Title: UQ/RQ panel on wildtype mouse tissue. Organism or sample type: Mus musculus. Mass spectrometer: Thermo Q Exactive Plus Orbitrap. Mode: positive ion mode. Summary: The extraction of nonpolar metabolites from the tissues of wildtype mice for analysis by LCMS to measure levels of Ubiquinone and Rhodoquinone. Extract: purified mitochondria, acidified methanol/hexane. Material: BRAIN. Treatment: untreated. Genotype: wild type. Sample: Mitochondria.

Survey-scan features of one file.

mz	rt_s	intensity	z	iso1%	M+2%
896.711	237	6.0e4	1	72	-
882.601	237	5.7e4	-	-	-
929.592	237	5.3e4	-	-	-
894.691	237	3.1e4	-	-	-
883.587	237	3.1e4	-	-	-
862.638	237	1.3e5	-	-	-
974.756	237	5.0e4	1	60	-
740.531	237	4.6e4	1	50	-
834.259	237	4.4e4	1	50	-
827.695	237	3.8e4	-	-	-
832.254	237	3.7e4	-	-	-
915.757	237	3.3e4	-	-	-
914.769	238	6.4e4	-	-	-
824.629	238	6.2e4	-	-	-
707.546	238	5.7e4	-	-	-
892.682	238	4.3e4	-	-	-
890.647	238	3.9e4	-	-	-
825.620	238	3.4e4	-	-	-
613.550	238	3.4e4	-	-	-
859.510	239	1.1e5	-	-	-
865.659	239	4.9e4	-	-	-
765.518	239	3.2e4	-	-	-
878.517	239	3.1e4	-	-	-
764.613	239	1.2e5	1	34	-
700.548	239	3.4e4	-	-	-
841.691	239	3.3e4	-	-	-
695.502	240	1.1e5	1	63	20
841.539	240	5.2e4	-	-	-
832.243	240	3.1e4	-	-	-
773.596	240	6.6e4	-	-	-
722.602	240	3.9e4	-	-	-
612.522	240	3.1e4	-	-	-
617.887	240	2.9e4	-	-	-
636.464	241	3.6e4	-	-	-
940.767	241	3.5e4	-	-	-
882.593	242	3.7e4	-	-	-
804.593	243	1.3e5	1	54	-
774.598	243	9.8e4	-	-	-
671.498	243	6.8e4	-	-	-
639.393	243	2.8e4	-	-	-
849.647	243	3.2e4	-	-	-
912.762	244	5.3e4	-	-	-
623.956	245	3.4e4	-	-	-
846.613	245	2.8e4	-	-	-
938.453	245	2.8e4	1	51	-
924.761	245	6.3e4	1	65	-
634.454	246	1.4e5	1	63	-
678.478	246	1.3e5	1	49	-
688.515	246	1.1e5	-	-	-
790.543	246	9.0e4	-	-	-
621.442	246	7.3e4	1	38	-
645.481	246	6.4e4	-	-	-
854.582	246	5.7e4	-	-	-
602.433	246	5.6e4	-	-	-
908.540	246	3.8e4	-	-	-
604.375	246	3.8e4	-	-	-
603.531	246	3.7e4	-	-	-
890.662	246	3.5e4	-	-	-
865.668	246	3.0e4	-	-	-
667.474	246	3.0e4	2	71	-
840.526	246	1.1e5	-	-	-
906.547	246	1.0e5	-	-	-
600.469	246	9.5e4	-	-	-
878.500	246	7.5e4	-	-	-
601.446	246	7.3e4	2	53	-
623.449	246	5.9e4	-	-	-
649.490	246	3.8e4	-	-	-
662.504	246	2.8e4	-	-	-
658.504	247	9.9e4	-	-	-
694.528	247	5.0e4	-	-	-
622.436	247	2.8e4	-	-	-
676.412	248	9.6e4	-	-	-
714.541	248	4.7e4	-	-	-
614.479	248	9.8e4	-	-	-
610.618	248	9.1e4	1	40	-
615.467	248	6.8e4	-	-	-
660.488	248	6.6e4	-	-	-
659.492	248	6.4e4	-	-	-
674.501	248	4.7e4	-	-	-
742.559	248	4.6e4	-	-	-
637.468	248	4.3e4	1	64	-
696.525	248	3.4e4	-	-	-
666.455	248	3.0e4	-	-	-
673.525	249	8.6e4	-	-	-
920.700	249	8.0e4	1	48	-
964.727	249	6.4e4	1	60	-
689.517	249	6.4e4	-	-	-
715.534	249	4.1e4	-	-	-
918.691	249	3.6e4	1	68	-
890.653	249	3.6e4	-	-	-
876.665	249	7.0e4	-	-	-
709.494	249	7.0e4	-	-	-
698.527	249	4.8e4	-	-	-
866.636	249	4.0e4	-	-	-
626.499	249	3.8e4	-	-	-
607.467	249	3.2e4	-	-	-
633.638	249	2.8e4	-	-	-
802.590	250	5.0e4	-	-	-
682.508	250	4.2e4	-	-	-
615.957	250	3.5e4	-	-	-
877.680	250	3.5e4	-	-	-
608.472	250	3.5e4	-	-	-
722.515	251	1.3e5	1	43	-
631.363	251	1.1e5	-	-	-
752.067	251	5.7e4	-	-	-
635.989	251	5.4e4	-	-	-
665.007	251	5.2e4	-	-	-
775.575	251	4.7e4	-	-	-
626.486	251	4.7e4	-	-	-
692.527	251	3.9e4	-	-	-
824.639	251	3.8e4	-	-	-
888.633	251	3.7e4	-	-	-
858.526	251	3.5e4	-	-	-
631.468	251	2.7e4	-	-	-
642.509	251	1.4e5	-	-	-
809.605	251	8.0e4	-	-	-
606.471	251	6.7e4	2	65	-
723.044	251	6.5e4	1	34	-
867.641	251	6.2e4	-	-	-
687.546	251	5.8e4	-	-	-
781.088	251	5.6e4	-	-	-
844.616	251	4.7e4	-	-	-
800.574	251	4.6e4	-	-	-
774.448	251	3.9e4	-	-	-
845.634	251	3.9e4	-	-	-
898.605	251	3.3e4	-	-	-
909.689	251	3.2e4	-	-	-
630.468	251	3.0e4	-	-	-
648.983	252	6.8e4	1	26	-
670.512	252	4.3e4	-	-	-
656.528	253	7.6e4	-	-	-
694.028	253	6.2e4	-	-	-
802.604	253	5.9e4	-	-	-
741.557	253	3.0e4	-	-	-
616.464	253	7.1e4	-	-	-
604.466	253	6.2e4	-	-	-
839.660	253	4.2e4	-	-	-
613.512	253	3.7e4	-	-	-
677.506	254	1.0e5	2	73	-
619.458	254	7.7e4	2	69	-
693.544	254	7.2e4	-	-	-
823.103	254	6.2e4	-	-	-
810.109	254	5.2e4	-	-	-
861.667	254	3.1e4	-	-	-
801.585	254	3.0e4	-	-	-
897.166	254	2.8e4	-	-	-
856.513	254	1.1e5	1	58	-
648.483	254	1.0e5	-	-	-
839.129	254	4.5e4	-	-	-
868.147	254	3.9e4	-	-	-
747.572	254	3.8e4	-	-	-
874.620	254	3.6e4	-	-	-
674.515	255	1.4e5	1	59	-
603.967	255	1.1e5	-	-	-
735.551	255	1.1e5	2	79	-
681.486	255	8.2e4	-	-	-
707.025	255	8.0e4	2	75	-
904.703	255	6.4e4	-	-	-
816.636	255	6.2e4	-	-	-
925.664	255	5.5e4	-	-	-
617.470	255	4.6e4	1	59	-
946.700	255	4.4e4	-	-	-
992.750	255	4.3e4	-	-	-
840.648	255	4.2e4	-	-	-
968.679	255	4.1e4	1	93	-
908.677	255	4.0e4	-	-	-
602.446	255	3.9e4	-	-	-
885.686	255	3.7e4	-	-	-
905.677	255	3.7e4	-	-	-
650.541	255	3.4e4	-	-	-
930.668	255	3.3e4	-	-	-
879.285	255	3.0e4	-	-	-
764.561	256	1.1e5	2	74	-
880.628	256	1.0e5	1	59	-
725.511	256	9.9e4	-	-	-
612.508	256	9.4e4	-	-	-
684.559	256	6.8e4	-	-	-
860.664	256	6.4e4	-	-	-
640.545	256	6.0e4	1	39	-
924.644	256	5.6e4	-	-	-
698.537	256	5.6e4	-	-	-
909.676	256	5.5e4	1	76	-
842.651	256	5.1e4	-	-	-
654.547	256	4.8e4	-	-	-
789.613	256	4.8e4	-	-	-
724.599	256	4.7e4	-	-	-
685.572	256	3.6e4	-	-	-
970.718	256	3.4e4	-	-	-
666.564	256	3.3e4	-	-	-
952.694	256	3.1e4	-	-	-
653.564	256	2.9e4	-	-	-
944.711	256	2.8e4	-	-	-
623.379	256	8.3e4	-	-	-
882.652	256	5.3e4	-	-	-
640.556	256	5.1e4	-	-	-
601.476	256	5.1e4	-	-	-
638.566	256	4.8e4	-	-	-
956.733	256	4.5e4	-	-	-
884.695	256	4.4e4	-	-	-
932.668	256	3.2e4	-	-	-
767.512	256	3.1e4	-	-	-
907.663	256	3.1e4	-	-	-
813.640	256	3.0e4	-	-	-
841.559	256	2.9e4	-	-	-
817.471	257	8.4e4	1	31	-
615.625	257	7.6e4	-	-	-
774.431	257	4.9e4	-	-	-
817.615	257	4.2e4	-	-	-
827.668	257	4.1e4	-	-	-
803.581	257	3.3e4	-	-	-
923.605	257	3.3e4	-	-	-
632.634	258	9.8e4	1	38	-
801.657	258	7.4e4	-	-	-
774.623	258	7.3e4	-	-	-
794.088	258	6.7e4	-	-	-
618.586	258	6.3e4	-	-	-
863.622	258	5.9e4	-	-	-
770.590	258	5.5e4	-	-	-
879.598	258	5.1e4	-	-	-
663.013	258	4.4e4	-	-	-
875.650	258	3.4e4	-	-	-
727.572	258	3.1e4	-	-	-
996.734	258	2.8e4	-	-	-
899.620	258	2.8e4	-	-	-
868.159	258	2.7e4	-	-	-
689.514	258	6.3e4	-	-	-
643.526	258	6.2e4	-	-	-
659.508	258	5.7e4	-	-	-
629.507	258	4.3e4	-	-	-
903.664	258	4.2e4	-	-	-
939.695	258	4.1e4	-	-	-
906.693	258	3.3e4	-	-	-
992.732	258	3.0e4	-	-	-
837.608	259	8.6e4	-	-	-
840.674	259	5.9e4	-	-	-
818.597	259	5.0e4	-	-	-
645.510	259	4.8e4	-	-	-
845.609	259	4.7e4	-	-	-
912.723	259	3.8e4	-	-	-
653.574	259	3.5e4	-	-	-
643.364	259	3.5e4	-	-	-
984.742	259	3.3e4	1	78	-
914.689	259	3.1e4	-	-	-
635.447	259	3.0e4	-	-	-
838.116	259	3.0e4	-	-	-
959.697	259	2.9e4	-	-	-
958.722	259	2.8e4	-	-	-
644.498	259	1.3e5	-	-	-
788.632	259	1.3e5	-	-	-
686.533	259	1.2e5	-	-	-
688.521	259	1.1e5	-	-	-
814.645	259	9.5e4	-	-	-
858.631	259	7.5e4	1	78	-
868.679	259	7.4e4	-	-	-
873.636	259	7.3e4	-	-	-
701.544	259	6.9e4	-	-	-
654.577	259	6.7e4	-	-	-
860.646	259	6.7e4	1	63	109
670.528	259	6.6e4	-	-	-
888.644	259	6.3e4	1	60	-
904.674	259	6.0e4	-	-	-
917.683	259	5.4e4	-	-	-
866.652	259	5.3e4	-	-	-
829.618	259	5.3e4	-	-	-
724.615	259	5.1e4	-	-	-
852.122	259	5.1e4	-	-	-
881.135	259	5.1e4	2	144	-
844.616	259	5.0e4	-	-	-
731.554	259	4.8e4	-	-	-
918.697	259	4.8e4	1	53	-
924.624	259	4.7e4	-	-	-
990.689	259	4.6e4	1	92	-
705.496	259	4.5e4	-	-	-
741.552	259	4.4e4	-	-	-
884.714	259	4.4e4	-	-	-
894.696	259	4.4e4	-	-	-
609.563	259	4.3e4	-	-	-
630.499	259	4.3e4	-	-	-
708.604	259	3.9e4	-	-	-
856.673	259	3.9e4	-	-	-
861.500	259	3.9e4	-	-	-
893.714	259	3.8e4	-	-	-
859.119	259	3.8e4	2	153	-
877.601	259	3.7e4	-	-	-
961.692	259	3.6e4	-	-	-
625.568	259	3.3e4	-	-	-
870.711	259	3.3e4	-	-	-
722.619	259	3.2e4	-	-	-
707.481	259	3.0e4	-	-	-
903.143	259	3.0e4	-	-	-
679.576	259	2.8e4	-	-	-
604.971	259	2.7e4	-	-	-
768.653	260	1.2e5	-	-	-
662.513	260	1.2e5	-	-	-
652.561	260	7.2e4	-	-	-
670.521	260	6.4e4	-	-	-
761.581	260	6.3e4	-	-	-
704.521	260	6.1e4	-	-	-
779.092	260	5.8e4	-	-	-
771.600	260	5.6e4	-	-	-
946.717	260	5.2e4	-	-	-
872.639	260	5.0e4	-	-	-
692.034	260	4.7e4	-	-	-
608.560	260	4.7e4	-	-	-
940.698	260	4.6e4	-	-	-
650.550	260	4.5e4	-	-	-
649.541	260	4.3e4	-	-	-
968.697	260	4.0e4	-	-	-
933.708	260	3.8e4	-	-	-
637.561	260	3.5e4	-	-	-
954.717	260	3.4e4	-	-	-
621.539	260	3.3e4	-	-	-
651.555	260	3.1e4	-	-	-
918.169	260	3.1e4	-	-	-
713.567	260	2.7e4	-	-	-
892.691	261	4.1e4	-	-	-
934.609	261	6.8e4	1	67	-
642.214	261	6.3e4	-	-	-
618.486	261	3.0e4	-	-	-
860.662	262	5.4e4	-	-	-
792.669	262	4.7e4	-	-	-
874.141	262	4.0e4	2	140	-
897.720	262	3.4e4	-	-	-
896.155	262	3.4e4	1	59	-
611.357	262	3.1e4	-	-	-
809.102	262	2.9e4	-	-	-
955.704	262	2.9e4	-	-	-
721.055	262	7.1e4	-	-	-
703.545	262	6.3e4	-	-	-
854.590	262	5.8e4	-	-	-
895.668	262	5.6e4	-	-	-
922.719	262	5.4e4	-	-	-
880.607	262	5.2e4	1	64	-
896.705	262	5.0e4	-	-	-
876.658	262	4.9e4	-	-	-
622.542	262	4.9e4	1	58	-
855.583	262	4.6e4	-	-	-
787.095	262	4.2e4	-	-	-
975.724	262	3.8e4	1	88	-
830.116	262	3.5e4	1	69	-
953.718	262	3.4e4	-	-	-
660.494	262	3.4e4	-	-	-
869.702	262	3.3e4	-	-	-
903.707	262	3.0e4	-	-	-
973.727	262	2.9e4	-	-	-
638.572	263	1.2e5	1	43	48
755.566	263	7.7e4	-	-	-
694.604	263	7.4e4	-	-	-
750.606	263	7.4e4	-	-	-
710.620	263	5.1e4	-	-	-
622.548	263	5.0e4	1	57	-
649.529	263	4.2e4	-	-	-
668.599	263	3.9e4	-	-	-
972.754	263	3.7e4	-	-	-
743.071	263	3.5e4	-	-	-
836.131	264	1.3e5	-	-	-
684.541	264	1.1e5	1	47	-
734.552	264	8.2e4	1	45	-
829.675	264	6.9e4	-	-	-
738.648	264	6.8e4	-	-	-
766.664	264	6.3e4	-	-	-
905.653	264	6.0e4	-	-	-
636.564	264	5.3e4	-	-	-
601.433	264	5.0e4	-	-	-
837.124	264	5.0e4	-	-	-
654.567	264	4.9e4	-	-	-
859.652	264	3.9e4	-	-	-
605.542	264	3.5e4	-	-	-
921.579	264	3.0e4	-	-	-
928.618	264	2.9e4	-	-	-
664.614	264	8.8e4	-	-	-
788.625	264	8.6e4	-	-	-
865.154	264	8.0e4	-	-	-
894.686	264	7.4e4	-	-	-
894.171	264	5.7e4	-	-	-
616.617	264	4.8e4	-	-	-
761.570	264	4.4e4	-	-	-
853.691	264	3.9e4	-	-	-
951.661	264	3.7e4	-	-	-
765.081	264	3.7e4	-	-	-
923.629	264	3.4e4	-	-	-
944.705	264	3.0e4	-	-	-
966.752	264	2.9e4	-	-	-
893.691	265	7.3e4	-	-	-
918.725	265	4.4e4	-	-	-
920.735	265	3.8e4	-	-	-
762.583	265	3.8e4	-	-	-
929.629	265	3.1e4	-	-	-
947.726	265	2.9e4	-	-	-
711.562	265	2.8e4	-	-	-
700.540	265	1.3e5	-	-	-
722.634	265	4.8e4	-	-	-
627.418	266	1.1e5	-	-	-
819.665	266	8.8e4	-	-	-
866.150	266	4.3e4	-	-	-
699.044	266	3.2e4	-	-	-
611.607	266	2.9e4	-	-	-
891.661	266	2.9e4	-	-	-
602.491	267	1.4e5	-	-	-
907.633	267	4.4e4	-	-	-
